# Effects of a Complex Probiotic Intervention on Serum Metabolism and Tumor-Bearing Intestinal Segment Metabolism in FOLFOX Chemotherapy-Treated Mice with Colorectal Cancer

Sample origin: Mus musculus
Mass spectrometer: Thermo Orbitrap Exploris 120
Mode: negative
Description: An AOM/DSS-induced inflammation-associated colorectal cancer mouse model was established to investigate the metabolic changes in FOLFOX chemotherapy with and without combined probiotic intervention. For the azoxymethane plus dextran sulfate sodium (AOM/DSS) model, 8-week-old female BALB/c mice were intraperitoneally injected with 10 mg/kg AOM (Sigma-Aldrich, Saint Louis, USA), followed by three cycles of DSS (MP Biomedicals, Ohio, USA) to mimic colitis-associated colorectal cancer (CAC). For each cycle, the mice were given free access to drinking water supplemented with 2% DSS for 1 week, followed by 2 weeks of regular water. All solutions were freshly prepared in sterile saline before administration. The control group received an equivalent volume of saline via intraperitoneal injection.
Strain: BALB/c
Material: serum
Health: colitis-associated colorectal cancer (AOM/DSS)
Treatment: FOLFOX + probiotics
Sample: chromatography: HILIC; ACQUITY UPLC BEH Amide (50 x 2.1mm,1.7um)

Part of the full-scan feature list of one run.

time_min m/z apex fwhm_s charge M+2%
3.03 87.008 3.2e5 3 - -
3.03 246.020 2.8e5 3 - -
3.03 312.024 2.5e5 3 - -
3.03 177.040 2.2e5 5 - -
3.03 262.092 2.2e5 5 - -
3.03 228.063 2.0e5 3 - -
3.03 412.956 2.0e5 6 - -
3.03 314.979 2.0e5 6 - -
3.03 253.092 2.0e5 3 - -
3.03 217.011 1.9e5 4 - -
3.03 198.074 1.9e5 3 - -
3.03 510.933 1.9e5 3 - -
3.03 129.019 1.9e5 5 - -
3.03 265.074 1.8e5 5 - -
3.03 75.008 1.7e5 4 - -
3.03 353.208 1.6e5 5 1 -
3.03 352.212 1.6e5 4 - -
3.03 85.029 1.5e5 3 - -
3.03 172.985 1.5e5 3 - -
3.03 267.089 1.5e5 3 - -
3.03 201.016 1.3e5 3 - -
3.03 980.739 1.3e5 3 - -
3.03 396.979 1.3e5 5 - -
3.03 238.092 1.1e5 5 - -
3.03 221.984 1.1e5 3 - -
3.03 494.955 1.1e5 3 - -
3.03 99.008 1.1e5 4 - -
3.03 200.032 1.1e5 3 - -
3.03 181.071 1.1e5 3 - -
3.03 218.021 1.0e5 3 - -
3.03 242.102 9.7e4 3 - -
3.03 379.224 9.3e4 4 - -
3.03 97.977 8.6e4 3 - -
3.03 592.831 8.0e4 3 - -
3.03 824.720 8.0e4 4 - -
3.03 230.043 6.8e4 3 - -
3.03 689.783 6.8e4 6 - -
3.03 381.240 6.6e4 6 - -
3.03 207.050 6.5e4 6 - -
3.03 159.029 6.3e4 5 - -
3.03 855.732 6.3e4 3 - -
3.03 1022.668 6.2e4 3 - -
3.03 196.994 6.0e4 6 - -
3.03 199.001 5.7e4 3 - -
3.03 355.918 5.5e4 3 - -
3.03 103.956 5.4e4 6 - -
3.03 144.066 5.0e4 6 - -
3.03 768.811 4.9e4 4 - -
3.03 496.953 4.7e4 3 - -
3.03 191.055 4.7e4 6 - -
3.03 415.305 4.5e4 58 - -
3.03 509.861 4.2e4 5 - -
3.03 208.072 4.1e4 7 - -
3.03 1024.651 4.1e4 3 - -
3.03 182.988 3.8e4 11 - -
3.03 242.220 2.9e4 12 - -
3.04 408.910 1.7e6 3 1 28
3.04 506.887 1.4e6 3 1 39
3.04 310.933 1.2e6 3 1 20
3.04 686.809 1.2e6 3 1 56
3.04 646.874 1.1e6 3 1 -
3.04 392.879 8.6e5 4 1 28
3.04 784.785 6.7e5 3 1 -
3.04 490.855 6.5e5 5 1 33
3.04 294.902 6.4e5 6 1 24
3.04 226.082 6.3e5 3 1 -
3.04 221.030 5.5e5 3 - -
3.04 114.980 5.4e5 4 - -
3.04 604.864 4.4e5 3 - -
3.04 159.965 4.0e5 3 - -
3.04 744.850 3.7e5 3 1 -
3.04 882.762 3.1e5 3 - -
3.04 407.986 2.9e5 2 - -
3.04 434.947 2.8e5 3 - -
3.04 158.969 2.8e5 4 - -
3.04 128.071 2.7e5 3 - -
3.04 249.025 2.5e5 3 - -
3.04 179.038 2.5e5 3 - -
3.04 884.754 2.4e5 3 - -
3.04 226.048 2.3e5 2 - -
3.04 606.862 2.3e5 3 - -
3.04 336.970 2.2e5 3 - -
3.04 648.848 2.2e5 4 1 58
3.04 605.957 2.1e5 3 - -
3.04 454.917 2.1e5 3 - -
3.04 550.875 1.7e5 3 1 43
3.04 532.924 1.7e5 3 - -
3.04 391.151 1.7e5 3 - -
3.04 337.053 1.6e5 3 - -
3.04 436.905 1.6e5 3 - -
3.04 212.956 1.5e5 4 - -
3.04 982.729 1.5e5 3 - -
3.04 238.993 1.4e5 4 - -
3.04 742.774 1.3e5 4 - -
3.04 338.928 1.3e5 3 - -
3.04 299.001 1.3e5 6 - -
3.04 310.009 1.2e5 2 - -
3.04 644.798 1.2e5 6 - -
3.04 984.707 1.2e5 3 - -
3.04 453.895 1.1e5 3 - -
3.04 690.805 1.1e5 3 - -
3.04 886.737 1.1e5 3 - -
3.04 151.061 1.1e5 5 - -
3.04 452.900 1.1e5 3 - -
3.04 209.066 1.0e5 3 - -
3.04 840.752 1.0e5 3 - -
3.04 242.006 1.0e5 3 - -
3.04 756.760 1.0e5 3 - -
3.04 377.209 9.6e4 4 - -
3.04 147.030 9.4e4 4 - -
3.04 356.939 9.3e4 3 - -
3.04 197.092 9.0e4 3 - -
3.04 140.035 8.8e4 5 - -
3.04 510.883 8.5e4 3 - -
3.04 744.775 8.0e4 4 - -
3.04 235.083 7.4e4 4 - -
3.04 436.945 7.0e4 3 - -
3.04 202.071 6.8e4 5 - -
3.04 149.944 6.6e4 4 - -
3.04 608.909 6.6e4 4 - -
3.04 953.708 6.4e4 3 - -
3.04 670.835 6.4e4 6 - -
3.04 787.767 6.2e4 3 - -
3.04 592.932 6.2e4 4 - -
3.04 737.785 6.1e4 3 - -
3.04 171.006 6.1e4 3 - -
3.04 196.059 5.7e4 6 - -
3.04 412.906 4.9e4 3 - -
3.04 116.978 4.7e4 4 - -
3.04 132.946 4.6e4 5 - -
3.04 413.289 4.4e4 25 - -
3.04 708.770 4.0e4 4 - -
3.04 380.256 3.5e4 13 - -
3.04 161.963 3.4e4 3 - -
3.04 411.884 3.1e4 5 - -
3.04 672.793 3.0e4 4 - -
3.06 294.118 3.1e5 3 - -
3.06 684.884 2.5e5 3 - -
3.06 714.895 2.4e5 3 - -
3.06 137.996 1.6e5 6 - -
3.06 221.154 1.5e5 4 - -
3.06 215.007 1.4e5 3 - -
3.06 147.946 1.3e5 5 - -
3.06 267.074 1.1e5 3 - -
3.06 726.744 8.0e4 6 - -
3.06 924.688 7.7e4 3 - -
3.06 188.082 6.0e4 5 - -
3.06 111.031 5.9e4 5 - -
3.06 378.240 5.7e4 13 - -
3.06 154.062 5.6e4 3 - -
3.06 202.938 5.6e4 3 - -
3.06 125.035 3.9e4 6 - -
3.06 728.735 3.2e4 6 - -
3.07 189.066 6.0e4 6 - -
3.08 283.067 1.7e6 3 1 -
3.08 119.035 1.0e6 6 - -
3.08 381.044 2.0e5 3 - -
3.08 350.868 1.8e5 8 - -
3.08 219.986 1.8e5 2 - -
3.08 154.036 1.2e5 6 - -
3.08 215.032 1.2e5 4 - -
3.08 546.822 1.0e5 8 - -
3.08 135.029 8.3e4 9 - -
3.08 252.892 8.2e4 9 - -
3.08 548.821 4.6e4 7 - -
3.08 115.003 4.0e4 6 - -
3.08 199.969 3.8e4 3 - -
3.08 151.026 3.5e4 3 - -
3.08 299.259 2.3e4 10 - -
3.08 828.689 2.1e4 5 - -
3.08 117.055 2.0e4 5 - -
3.09 363.073 1.4e5 9 1 -
3.09 448.845 1.3e5 9 - -
3.09 123.902 1.1e5 6 - -
3.09 628.768 6.5e4 8 - -
3.09 530.791 5.9e4 5 - -
3.09 117.954 5.9e4 4 - -
3.09 125.900 5.3e4 6 - -
3.09 450.843 4.9e4 9 - -
3.09 434.812 3.6e4 4 - -
3.09 244.981 3.2e4 6 - -
3.09 362.077 3.2e4 9 - -
3.09 394.858 2.8e4 4 - -
3.09 139.026 2.7e4 6 - -
3.09 532.790 2.5e4 5 - -
3.09 729.721 2.5e4 4 - -
3.09 127.897 2.2e4 5 - -
3.09 165.040 2.2e4 7 - -
3.09 133.050 2.1e4 6 - -
3.10 187.072 9.5e5 3 - -
3.10 116.035 5.9e5 2 1 -
3.10 236.860 1.5e5 6 - -
3.10 334.837 1.1e5 6 - -
3.10 432.814 7.5e4 5 - -
3.10 103.003 3.3e4 11 - -
3.10 238.858 3.3e4 4 - -
3.10 161.944 2.9e4 4 - -
3.10 549.797 2.8e4 4 - -
3.10 451.820 2.8e4 6 - -
3.10 643.087 2.4e4 12 - -
3.10 195.050 2.4e4 10 - -
3.10 590.808 2.3e4 4 - -
3.10 254.890 2.1e4 5 - -
3.12 162.939 6.2e5 7 - -
3.12 216.987 1.0e5 4 - -
3.12 296.098 7.0e4 4 - -
3.12 164.937 4.5e4 8 - -
3.12 376.905 4.3e4 11 - -
3.12 336.835 3.8e4 4 - -
3.12 493.830 3.6e4 6 - -
3.12 395.853 3.5e4 7 - -
3.12 432.871 3.4e4 6 - -
3.12 353.843 2.9e4 6 - -
3.12 153.991 2.9e4 6 - -
3.12 628.824 2.1e4 6 - -
3.12 514.817 2.1e4 6 - -
3.12 118.992 2.1e4 5 - -
3.13 530.848 3.1e4 6 - -
3.13 318.863 2.7e4 6 - -
3.13 575.834 2.5e4 6 - -
3.13 612.794 2.3e4 5 - -
3.13 236.918 2.2e4 9 - -
3.13 398.123 2.0e4 8 - -
3.14 196.072 4.2e5 3 - -
3.14 474.882 4.3e4 14 - -
3.14 334.895 4.1e4 8 - -
3.14 278.928 3.7e4 11 - -
3.14 201.013 3.3e4 6 - -
3.16 242.051 1.7e5 9 1 -
3.16 379.880 2.5e4 9 - -
3.16 632.871 2.1e4 9 - -
3.16 477.857 2.1e4 7 - -
3.17 325.088 6.6e4 9 - -
3.17 182.057 4.6e4 3 - -
3.17 274.008 3.1e4 3 - -
3.17 360.105 2.0e4 5 - -
3.18 173.056 5.1e5 3 1 -
3.18 88.040 3.5e5 3 - -
3.18 341.083 2.9e5 7 1 2
3.18 131.046 2.3e5 2 - -
3.18 155.046 3.9e4 4 - -
3.20 225.076 3.8e4 2 - -
3.20 236.004 2.8e4 9 - -
3.21 213.113 6.6e4 3 - -
3.21 254.015 5.8e4 7 - -
3.21 170.942 2.3e4 3 - -
3.21 556.885 2.1e4 7 - -
3.21 219.977 2.0e4 7 - -
3.23 199.097 8.8e4 4 - -
3.23 307.083 4.8e4 6 - -
3.23 165.019 3.3e4 13 - -
3.24 167.020 4.8e4 10 - -
3.24 360.931 3.6e4 5 - -
3.24 478.983 2.7e4 5 - -
3.24 458.908 2.6e4 6 - -
3.25 201.113 3.9e4 3 - -
3.25 181.014 2.0e4 5 - -
3.27 262.954 5.2e4 3 - -
3.29 721.957 1.7e6 2 - -
3.29 103.040 4.7e5 18 - -
3.29 381.008 3.7e5 2 - -
3.30 373.009 1.6e6 7 - -
3.30 1009.969 1.5e6 6 - -
3.30 485.001 9.0e5 7 - -
3.30 171.027 8.8e5 8 - -
3.30 402.998 6.7e5 4 - -
3.30 581.041 5.5e5 5 - -
3.30 463.011 4.5e5 6 - -
3.30 337.235 3.5e5 9 - -
3.31 537.014 1.6e6 6 - -
3.31 649.006 6.8e5 7 - -
3.31 715.537 4.2e5 5 - -
3.32 756.539 1.7e6 3 - -
3.32 70.449 1.7e6 5 - -
3.32 455.012 1.7e6 7 - -
3.32 1190.514 1.5e6 4 - -
3.32 79.560 1.4e6 5 - -
3.32 619.017 1.2e6 5 - -
3.32 616.995 1.2e6 6 - -
3.32 1105.700 1.1e6 3 - -
3.32 106.783 1.1e6 3 - -
3.32 701.020 9.0e5 5 - -
3.32 1141.027 8.4e5 3 - -
3.32 565.046 8.2e5 4 - -
3.32 82.003 7.8e5 5 - -
3.32 94.447 6.4e5 3 - -
3.32 115.895 6.0e5 3 - -
3.32 85.335 5.9e5 3 - -
3.32 88.671 5.8e5 5 - -
3.32 118.557 5.6e5 4 - -
3.32 108.114 5.3e5 3 - -
3.32 117.258 5.3e5 5 - -
3.32 417.035 5.3e5 7 - -
3.32 96.756 5.2e5 4 - -
3.32 103.558 5.1e5 3 - -
3.32 155.032 5.0e5 7 - -
3.32 77.555 4.6e5 5 - -
3.32 86.667 4.5e5 4 - -
3.32 97.783 4.2e5 3 - -
3.32 783.023 4.0e5 5 - -
3.32 137.759 3.9e5 3 - -
3.32 76.256 3.7e5 5 - -
3.32 94.503 3.5e5 3 - -
3.32 116.972 3.2e5 8 - -
3.32 85.391 2.8e5 3 - -
3.33 97.672 1.7e6 4 - -
3.33 100.334 1.1e6 5 - -
3.33 109.445 8.2e5 3 - -
3.33 1114.026 7.8e5 3 - -
3.33 99.003 6.3e5 3 - -
3.33 1180.389 6.1e5 6 - -
3.33 89.891 5.4e5 3 - -
3.33 306.013 5.1e5 5 - -
3.33 731.010 4.8e5 5 - -
3.33 70.560 3.7e5 3 - -
3.33 772.989 3.3e5 4 - -
3.33 127.668 2.5e5 3 - -
3.34 1161.491 1.9e6 5 - -
3.34 673.025 1.5e6 7 1 -
3.34 91.222 1.2e6 5 - -
3.34 567.003 7.8e5 7 - -
3.34 744.011 5.5e5 3 - -
3.34 553.010 3.7e5 6 - -
3.34 554.009 3.3e5 6 - -
3.36 915.484 1.9e6 6 2 -
3.36 72.999 1.5e6 7 - -
3.36 82.111 1.4e6 5 - -
3.36 575.493 1.3e6 7 - -
3.36 968.467 1.3e6 3 - -
3.36 1173.472 1.2e6 5 - -
3.36 1132.472 1.1e6 3 - -
3.36 1091.470 9.3e5 5 2 -
3.36 472.002 7.0e5 7 - -
3.36 401.040 4.8e5 6 - -
3.36 717.993 4.7e5 3 - -
3.36 534.492 3.2e5 4 - -
3.37 938.944 1.7e6 3 - -
3.37 1020.947 1.6e6 7 2 -
3.37 1009.468 1.4e6 6 - -
3.37 845.462 1.4e6 3 - -
3.37 1143.950 1.3e6 3 - -
3.37 1061.947 1.3e6 5 2 -
3.37 927.465 1.3e6 7 2 -
3.37 1102.949 1.3e6 6 - -
3.37 886.464 1.3e6 4 2 -
3.37 676.990 1.2e6 5 - -
3.37 533.990 1.1e6 7 - -
3.37 980.446 8.6e5 3 - -
3.37 291.006 8.5e5 7 - -
3.37 1184.951 8.4e5 3 - -
3.37 939.446 6.1e5 3 - -
3.37 811.976 4.9e5 5 - -
3.37 857.444 4.3e5 3 - -
3.38 688.971 1.9e6 3 - -
3.38 647.969 1.8e6 3 - -
3.38 979.945 1.8e6 3 1 -
3.38 897.942 1.7e6 3 - -
3.38 1032.927 1.4e6 3 1 -
3.38 628.475 1.4e6 8 2 -
3.38 1114.930 1.3e6 5 - -
3.38 856.941 1.3e6 4 - -
3.38 774.938 1.3e6 3 - -
3.38 804.460 1.2e6 3 - -
3.38 884.953 1.2e6 5 - -
3.38 127.001 1.2e6 9 - -
3.38 553.985 1.1e6 3 - -
3.38 763.459 1.0e6 3 2 -
3.38 966.955 1.0e6 5 - -
3.38 991.925 9.6e5 2 - -
3.38 770.974 9.6e5 5 - -
3.38 722.459 8.7e5 3 2 -
3.38 898.444 8.4e5 3 - -
3.38 587.474 8.4e5 8 - -
3.38 595.489 6.8e5 3 - -
3.38 782.955 6.8e5 3 - -
3.38 648.471 6.5e5 3 - -
3.38 1048.960 6.4e5 3 - -
3.38 636.490 6.4e5 7 - -
3.38 681.456 6.1e5 3 2 -
3.38 1074.431 4.2e5 3 - -
3.38 771.476 3.6e5 7 - -
3.38 917.939 3.6e5 4 - -
3.39 498.054 1.9e6 3 - -
3.39 143.991 1.8e6 9 - -
3.39 532.981 1.7e6 7 - -
3.39 950.924 1.4e6 3 1 -
3.39 606.968 1.3e6 4 - -
3.39 815.940 1.3e6 3 2 -
3.39 639.954 1.2e6 3 2 -
3.39 868.921 1.1e6 3 - -
3.39 580.057 1.1e6 3 - -
3.39 741.952 1.0e6 3 - -
3.39 545.970 9.2e5 4 2 -
3.39 909.923 8.0e5 3 - -
3.39 389.999 7.8e5 8 - -
3.39 662.059 7.8e5 2 - -
3.39 802.950 7.2e5 5 - -
3.39 733.938 6.4e5 4 2 -
3.39 823.956 6.1e5 3 - -
3.39 876.938 5.6e5 2 - -
